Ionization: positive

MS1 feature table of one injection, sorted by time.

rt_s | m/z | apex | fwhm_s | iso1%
885 | 546.503 | 1.5e1 | 5 | -
886 | 504.461 | 1.7e1 | 5 | -
886 | 485.281 | 9.1e0 | 5 | -
886 | 167.991 | 7.6e0 | 2 | -
886 | 464.427 | 6.2e0 | 5 | -
886 | 131.535 | 5.1e0 | 5 | -
887 | 560.519 | 1.4e1 | 4 | -
887 | 539.546 | 1.2e1 | 2 | -
887 | 172.988 | 5.1e0 | 4 | -
887 | 101.512 | 1.6e1 | 3 | -
887 | 183.963 | 1.1e1 | 3 | -
887 | 114.014 | 1.1e1 | 5 | -
887 | 634.603 | 9.6e0 | 6 | -
887 | 542.181 | 6.5e0 | 3 | -
888 | 496.470 | 2.0e1 | 5 | -
888 | 520.490 | 1.8e1 | 6 | -
888 | 609.617 | 1.0e1 | 5 | -
889 | 142.991 | 3.0e1 | 11 | -
889 | 145.963 | 2.9e1 | 8 | -
889 | 522.517 | 1.8e1 | 4 | -
889 | 270.286 | 5.6e0 | 5 | -
889 | 486.493 | 5.1e0 | 6 | -
890 | 245.883 | 3.2e1 | 8 | -
890 | 578.566 | 2.1e1 | 7 | -
890 | 648.651 | 1.8e1 | 5 | -
890 | 540.552 | 1.8e1 | 4 | -
890 | 550.538 | 1.3e1 | 3 | -
890 | 521.500 | 1.1e1 | 3 | -
890 | 662.668 | 1.0e1 | 4 | -
890 | 284.921 | 4.2e1 | 4 | -
890 | 606.591 | 2.0e1 | 5 | -
890 | 125.971 | 1.3e1 | 6 | -
890 | 621.618 | 8.1e0 | 4 | -
890 | 102.511 | 8.1e0 | 6 | -
891 | 590.566 | 2.1e1 | 7 | -
891 | 178.991 | 9.7e0 | 10 | -
891 | 354.944 | 7.1e0 | 3 | -
891 | 576.546 | 1.7e1 | 9 | -
891 | 179.001 | 1.2e1 | 4 | -
891 | 623.610 | 1.0e1 | 4 | -
891 | 684.626 | 5.1e0 | 3 | -
892 | 580.579 | 2.5e1 | 7 | -
892 | 101.010 | 1.3e1 | 8 | -
892 | 182.194 | 1.1e1 | 6 | -
892 | 553.550 | 7.1e0 | 5 | -
892 | 101.074 | 3.9e1 | 19 | -
892 | 574.537 | 1.7e1 | 11 | -
892 | 185.984 | 1.2e1 | 5 | -
892 | 282.918 | 8.1e0 | 5 | -
893 | 141.958 | 3.4e1 | 5 | -
893 | 241.891 | 3.2e1 | 13 | -
893 | 566.572 | 2.3e1 | 7 | -
893 | 532.499 | 1.9e1 | 4 | -
893 | 506.478 | 1.7e1 | 4 | -
893 | 512.524 | 1.7e1 | 6 | -
893 | 102.131 | 1.3e1 | 11 | -
894 | 522.504 | 2.5e1 | 13 | -
894 | 541.205 | 1.9e1 | 3 | -
894 | 605.593 | 1.2e1 | 5 | -
894 | 128.952 | 6.1e0 | 5 | -
894 | 156.994 | 1.6e1 | 4 | -
894 | 109.523 | 7.1e0 | 6 | -
894 | 545.478 | 5.1e0 | 3 | -
895 | 564.545 | 2.6e1 | 5 | -
895 | 508.496 | 2.4e1 | 9 | -
895 | 101.014 | 2.0e1 | 4 | -
895 | 117.961 | 1.8e1 | 7 | -
895 | 240.894 | 1.0e1 | 4 | -
895 | 680.718 | 7.3e0 | 3 | -
896 | 548.524 | 2.5e1 | 2 | -
896 | 520.495 | 2.1e1 | 5 | -
896 | 137.972 | 1.4e1 | 4 | -
896 | 660.657 | 1.3e1 | 4 | -
896 | 549.521 | 1.2e1 | 5 | -
896 | 647.646 | 1.1e1 | 4 | -
897 | 576.563 | 2.1e1 | 5 | -
897 | 686.652 | 8.1e0 | 4 | -
897 | 145.958 | 3.6e1 | 7 | -
897 | 554.562 | 1.9e1 | 7 | -
897 | 146.979 | 1.9e1 | 4 | -
897 | 512.524 | 1.7e1 | 6 | -
897 | 466.450 | 1.6e1 | 4 | -
897 | 338.353 | 1.1e1 | 6 | -
897 | 154.997 | 9.9e0 | 6 | -
897 | 580.232 | 8.1e0 | 4 | -
898 | 286.913 | 2.4e1 | 8 | -
898 | 676.681 | 1.2e1 | 5 | -
899 | 608.608 | 2.4e1 | 8 | -
899 | 592.592 | 2.0e1 | 3 | -
899 | 647.616 | 1.0e1 | 5 | -
899 | 663.666 | 9.1e0 | 3 | -
900 | 494.464 | 2.0e1 | 6 | -
900 | 582.599 | 1.5e1 | 5 | -
900 | 101.969 | 1.4e1 | 6 | -
900 | 645.588 | 9.1e0 | 3 | -
900 | 507.274 | 2.3e1 | 11 | -
900 | 154.968 | 1.8e1 | 4 | -
900 | 588.564 | 1.7e1 | 4 | -
901 | 338.345 | 2.5e1 | 5 | -
901 | 624.654 | 1.8e1 | 5 | -
901 | 551.539 | 1.5e1 | 7 | -
901 | 530.490 | 1.1e1 | 5 | -
901 | 582.579 | 2.5e1 | 11 | -
901 | 590.584 | 2.1e1 | 5 | -
901 | 544.492 | 1.5e1 | 6 | -
902 | 186.985 | 4.4e1 | 3 | -
902 | 550.542 | 2.5e1 | 7 | -
902 | 562.542 | 2.1e1 | 8 | -
902 | 512.515 | 1.8e1 | 5 | -
902 | 102.132 | 1.5e1 | 7 | -
902 | 658.621 | 1.3e1 | 4 | -
902 | 569.592 | 1.0e1 | 4 | -
902 | 573.533 | 7.1e0 | 3 | -
902 | 668.653 | 7.1e0 | 4 | -
902 | 646.626 | 1.5e1 | 5 | -
902 | 554.424 | 1.2e1 | 5 | -
902 | 125.969 | 9.7e0 | 11 | -
902 | 670.628 | 9.5e0 | 5 | -
902 | 247.887 | 9.1e0 | 3 | -
903 | 142.994 | 4.5e1 | 19 | -
903 | 606.593 | 2.7e1 | 4 | -
903 | 146.985 | 2.5e1 | 10 | -
903 | 494.475 | 2.1e1 | 3 | -
903 | 648.644 | 2.0e1 | 5 | -
903 | 485.294 | 1.3e1 | 3 | -
903 | 112.974 | 1.2e1 | 3 | -
903 | 246.883 | 1.0e1 | 7 | -
903 | 136.031 | 9.1e0 | 5 | -
903 | 508.474 | 2.2e1 | 4 | -
903 | 540.553 | 2.0e1 | 4 | -
903 | 113.518 | 1.7e1 | 5 | -
903 | 644.598 | 1.6e1 | 5 | -
903 | 124.971 | 1.2e1 | 4 | -
903 | 504.454 | 1.2e1 | 4 | -
903 | 716.199 | 8.1e0 | 5 | -
903 | 111.280 | 8.1e0 | 7 | -
904 | 634.624 | 2.1e1 | 3 | -
904 | 100.959 | 1.8e1 | 8 | -
904 | 468.462 | 1.6e1 | 9 | -
904 | 103.958 | 1.4e1 | 7 | -
904 | 467.286 | 1.2e1 | 5 | -
904 | 560.516 | 1.9e1 | 5 | -
904 | 579.563 | 1.5e1 | 5 | -
904 | 535.497 | 1.2e1 | 8 | -
904 | 102.011 | 5.1e0 | 3 | -
905 | 165.994 | 4.3e1 | 11 | -
905 | 114.017 | 2.5e1 | 12 | -
905 | 113.969 | 2.4e1 | 11 | -
905 | 153.959 | 7.1e0 | 5 | -
905 | 313.280 | 3.5e1 | 8 | -
905 | 550.532 | 3.4e1 | 3 | -
905 | 525.522 | 1.8e1 | 9 | -
905 | 102.507 | 1.3e1 | 5 | -
905 | 927.246 | 1.2e1 | 6 | -
905 | 246.883 | 1.0e1 | 7 | -
905 | 341.913 | 1.0e1 | 4 | -
905 | 110.523 | 7.1e0 | 9 | -
906 | 576.561 | 3.1e1 | 6 | -
906 | 117.966 | 2.5e1 | 11 | -
906 | 590.574 | 2.2e1 | 4 | -
906 | 241.893 | 3.3e1 | 6 | -
906 | 552.553 | 2.9e1 | 4 | -
906 | 554.440 | 1.2e1 | 3 | -
906 | 558.501 | 1.1e1 | 2 | -
906 | 619.474 | 6.1e0 | 4 | -
906 | 454.834 | 6.1e0 | 5 | -
907 | 554.553 | 2.9e1 | 7 | -
907 | 568.579 | 2.0e1 | 7 | -
907 | 178.998 | 1.5e1 | 7 | -
907 | 674.659 | 1.5e1 | 3 | -
907 | 102.095 | 1.3e1 | 4 | -
907 | 453.789 | 3.6e1 | 5 | -
908 | 284.913 | 4.5e1 | 12 | -
908 | 548.513 | 4.1e1 | 6 | -
908 | 534.507 | 2.6e1 | 7 | -
908 | 594.585 | 2.2e1 | 4 | -
908 | 638.673 | 2.0e1 | 4 | 66
908 | 524.517 | 2.4e1 | 3 | -
908 | 494.814 | 2.1e1 | 8 | -
908 | 521.488 | 1.5e1 | 4 | -
909 | 496.494 | 3.4e1 | 4 | -
909 | 548.527 | 3.3e1 | 4 | -
909 | 565.567 | 2.3e1 | 5 | -
909 | 302.912 | 2.1e1 | 6 | -
909 | 182.189 | 1.0e1 | 4 | -
909 | 101.510 | 4.3e1 | 30 | -
909 | 608.621 | 2.8e1 | 6 | -
909 | 646.640 | 2.0e1 | 3 | -
909 | 156.992 | 1.9e1 | 5 | -
909 | 563.540 | 1.6e1 | 5 | -
909 | 149.027 | 1.3e1 | 3 | -
910 | 145.959 | 4.5e1 | 7 | -
910 | 112.970 | 1.4e1 | 2 | -
910 | 304.895 | 1.2e1 | 4 | -
910 | 631.587 | 1.1e1 | 5 | -
910 | 546.512 | 2.7e1 | 6 | -
910 | 286.908 | 2.6e1 | 11 | -
910 | 256.923 | 2.1e1 | 7 | -
910 | 688.672 | 1.2e1 | 4 | -
911 | 146.986 | 2.6e1 | 5 | -
